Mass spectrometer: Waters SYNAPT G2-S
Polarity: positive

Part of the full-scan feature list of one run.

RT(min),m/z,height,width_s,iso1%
3.71,172.987,1.1e2,10,-
3.73,156.962,6.5e2,63,-
3.73,125.108,1.4e2,22,-
3.73,126.970,1.1e2,28,-
3.73,233.073,1.1e2,12,-
3.75,220.112,1.2e2,13,-
3.75,290.922,1.2e2,14,-
3.76,276.904,1.8e2,20,-
3.76,210.950,1.1e2,10,-
3.78,258.885,2.8e2,14,-
3.78,393.220,1.9e2,44,-
3.78,140.968,1.3e2,5,-
3.78,270.917,1.2e2,9,-
3.80,220.181,1.2e2,37,-
3.80,203.052,1.2e2,14,-
3.81,220.905,1.6e2,18,-
3.81,297.872,1.5e2,18,-
3.81,159.946,1.4e2,21,-
3.81,132.004,1.3e2,11,-
3.81,172.940,1.3e2,8,-
3.81,150.026,1.2e2,20,-
3.81,194.940,1.2e2,9,-
3.81,189.942,1.1e2,9,-
3.83,217.104,2.9e3,42,12
3.83,138.972,1.7e2,28,-
3.83,204.947,1.4e2,13,-
3.83,140.993,1.1e2,9,-
3.86,142.966,1.9e2,28,-
3.86,287.889,1.3e2,55,-
3.86,176.981,1.2e2,15,-
3.86,167.020,1.2e2,12,-
3.86,319.862,1.2e2,15,-
3.88,298.881,1.8e2,25,-
3.88,300.872,1.5e2,17,-
3.88,225.913,1.4e2,21,-
3.88,150.914,1.3e2,19,-
3.88,185.115,1.3e2,50,-
3.88,216.100,1.3e2,17,-
3.88,240.926,1.2e2,8,-
3.88,282.221,1.1e2,33,-
3.89,245.186,2.1e2,15,-
3.89,295.193,1.6e2,30,-
3.89,184.926,1.2e2,15,-
3.91,228.232,2.9e2,67,-
3.91,299.293,2.0e2,16,-
3.91,269.916,1.2e2,48,-
3.91,248.966,1.1e2,17,-
3.93,166.959,4.0e2,17,-
3.93,153.003,2.1e2,157,-
3.93,126.956,1.2e2,17,-
3.93,183.963,1.1e2,19,-
3.94,195.931,1.5e2,14,-
3.94,272.879,1.4e2,39,-
3.94,186.924,1.1e2,20,-
3.94,430.243,1.1e2,12,-
3.94,277.859,1.1e2,11,-
3.96,277.126,1.9e2,47,-
3.96,276.897,1.6e2,25,-
3.96,220.936,1.4e2,15,-
3.96,187.094,1.2e2,9,-
3.98,297.875,1.7e2,61,-
3.98,223.907,1.6e2,22,-
3.98,275.888,1.4e2,19,-
3.98,279.867,1.3e2,13,-
3.98,240.885,1.1e2,5,-
3.98,205.930,1.1e2,23,-
3.98,365.104,1.1e2,27,-
4.01,148.018,1.8e2,18,-
4.01,233.079,1.8e2,38,-
4.01,221.162,1.7e2,14,-
4.01,195.967,1.3e2,31,-
4.01,307.861,1.3e2,19,-
4.01,279.915,1.3e2,8,-
4.02,276.907,1.5e2,15,-
4.02,154.982,1.4e2,11,-
4.04,218.942,1.2e2,11,-
4.04,208.132,1.1e2,12,-
4.06,232.927,1.6e2,28,-
4.06,296.905,1.4e2,15,-
4.06,137.986,1.3e2,32,-
4.09,220.934,1.4e2,26,-
4.09,146.981,1.1e2,22,-
4.11,233.100,1.6e2,19,-
4.11,144.997,1.6e2,19,-
4.11,284.893,1.5e2,40,-
4.11,139.050,1.3e2,6,-
4.11,144.081,1.2e2,64,-
4.12,172.953,2.6e2,14,-
4.12,218.928,2.0e2,34,-
4.12,196.002,1.7e2,24,-
4.12,215.088,1.7e2,11,-
4.12,157.974,1.4e2,22,-
4.12,281.051,1.2e2,26,-
4.12,189.934,1.2e2,7,-
4.15,189.000,2.2e2,55,-
4.15,156.077,1.5e2,31,-
4.15,262.862,1.3e2,23,-
4.15,290.073,1.2e2,17,-
4.15,150.914,1.2e2,13,-
4.17,213.888,1.8e2,76,-
4.17,391.283,1.8e2,15,-
4.17,172.943,1.5e2,14,-
4.17,210.902,1.4e2,30,-
4.17,162.938,1.4e2,13,-
4.17,207.945,1.3e2,9,-
4.17,288.923,1.2e2,19,-
4.19,181.932,1.5e2,34,-
4.19,200.201,1.1e2,18,-
4.20,155.154,2.0e2,33,-
4.20,296.843,1.4e2,16,-
4.20,301.140,1.4e2,5,-
4.20,242.887,1.2e2,20,-
4.22,270.916,1.8e2,50,-
4.22,232.940,1.7e2,9,-
4.22,194.935,1.4e2,23,-
4.22,475.325,1.1e2,12,-
4.24,154.941,4.6e2,61,-
4.24,219.936,3.0e2,25,-
4.24,228.232,2.9e2,21,-
4.24,168.954,1.4e2,57,-
4.24,125.107,1.4e2,26,-
4.24,160.972,1.2e2,11,-
4.24,119.050,1.1e2,16,-
4.25,157.083,4.2e2,67,-
4.25,235.170,2.3e2,52,-
4.25,313.848,1.5e2,26,-
4.27,298.878,1.7e2,20,-
4.27,191.142,1.4e2,20,-
4.27,153.066,1.2e2,15,-
4.30,158.975,2.5e2,9,-
4.30,176.981,1.4e2,10,-
4.30,148.018,1.3e2,32,-
4.30,280.982,1.3e2,25,-
4.30,275.109,1.3e2,16,-
4.30,132.977,1.2e2,11,-
4.30,230.145,1.2e2,14,-
4.32,195.960,2.3e2,46,-
4.32,259.893,1.9e2,31,-
4.32,156.890,1.4e2,25,-
4.32,129.953,1.3e2,13,-
4.32,237.941,1.2e2,12,-
4.32,273.889,1.2e2,14,-
4.32,203.053,1.1e2,33,-
4.33,277.104,3.8e2,20,-
4.33,233.081,1.6e2,6,-
4.33,140.996,1.1e2,24,-
4.35,261.131,2.5e3,23,15
4.35,239.149,1.8e2,22,-
4.35,220.906,1.3e2,8,-
4.35,296.847,1.2e2,18,-
4.35,173.931,1.1e2,10,-
4.35,239.236,1.1e2,12,-
4.35,141.071,1.1e2,15,-
4.37,210.949,1.8e2,44,-
4.37,234.935,1.7e2,13,-
4.37,209.928,1.5e2,70,-
4.38,321.152,5.7e2,17,26
4.38,232.928,2.2e2,41,-
4.38,244.936,1.4e2,15,-
4.38,208.957,1.2e2,19,-
4.38,181.935,1.2e2,7,-
4.38,264.872,1.2e2,50,-
4.40,186.923,1.4e2,11,-
4.40,218.932,1.2e2,10,-
4.40,212.964,1.2e2,16,-
4.40,237.221,1.1e2,20,-
4.42,172.943,1.4e2,20,-
4.42,328.876,1.2e2,15,-
4.42,265.903,1.2e2,11,-
4.42,242.924,1.2e2,19,-
4.42,176.978,1.2e2,9,-
4.42,282.221,1.2e2,39,-
4.42,232.909,1.1e2,10,-
4.45,184.885,2.1e2,27,-
4.45,303.141,2.0e2,16,-
4.45,142.964,2.0e2,70,-
4.45,337.126,1.6e2,11,-
4.45,156.077,1.1e2,10,-
4.46,134.039,1.6e2,104,-
4.46,256.897,1.5e2,34,-
4.46,313.845,1.5e2,8,-
4.46,111.092,1.4e2,78,-
4.46,178.990,1.4e2,45,-
4.46,233.078,1.2e2,9,-
4.46,187.924,1.2e2,29,-
4.46,212.918,1.2e2,8,-
4.48,114.092,2.4e2,21,-
4.48,160.965,2.0e2,32,-
4.48,279.863,1.4e2,36,-
4.48,205.930,1.4e2,34,-
4.48,318.052,1.2e2,29,-
4.48,121.972,1.1e2,15,-
4.48,195.931,1.1e2,16,-
4.50,206.927,1.6e2,18,-
4.50,150.915,1.1e2,8,-
4.50,287.890,1.1e2,18,-
4.51,206.154,2.2e2,19,-
4.51,276.908,2.0e2,14,-
4.51,245.099,1.7e2,26,-
4.51,235.869,1.1e2,4,-
